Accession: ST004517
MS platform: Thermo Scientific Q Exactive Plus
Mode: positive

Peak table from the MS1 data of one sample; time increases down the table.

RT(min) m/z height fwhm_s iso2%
12.56 484.3630 7.6e5 2 -
12.56 438.3211 7.4e5 2 -
12.56 431.3151 6.6e5 4 -
12.58 255.1954 6.0e5 4 -
12.58 468.3162 4.9e5 5 -
12.59 357.2785 1.0e6 3 -
12.59 371.3264 8.7e5 4 -
12.59 258.2791 6.4e5 4 -
12.59 390.3574 6.1e5 4 -
12.59 537.3785 4.8e5 5 -
12.60 440.3365 7.6e5 2 -
12.60 493.3523 6.0e5 4 -
12.60 515.3655 5.9e5 4 -
12.60 451.3047 5.9e5 4 -
12.60 497.3466 5.4e5 24 -
12.60 471.3400 5.3e5 5 -
12.62 408.3103 3.8e6 3 -
12.62 417.3357 3.3e6 3 -
12.62 355.2627 2.8e6 3 -
12.62 376.2590 2.1e6 4 -
12.62 452.3728 1.3e6 3 -
12.62 399.3251 1.2e6 3 -
12.62 449.3263 7.0e5 5 -
12.62 414.3207 6.5e5 5 -
12.62 519.3286 6.5e5 3 -
12.62 264.1318 6.4e5 3 -
12.62 457.3287 6.3e5 2 -
12.62 381.3147 5.6e5 2 -
12.62 443.2990 4.6e5 3 -
12.63 360.3104 2.9e6 2 -
12.63 298.2738 6.4e5 5 -
12.64 396.3102 5.4e5 3 -
12.64 437.3479 5.3e5 2 -
12.66 376.3052 3.0e6 2 -
12.66 387.1924 2.8e6 3 -
12.66 404.2190 7.7e5 2 -
12.66 299.2690 7.2e5 2 -
12.67 426.2607 1.1e6 5 -
12.67 630.4412 6.2e5 8 -
12.68 490.1699 2.1e6 3 -
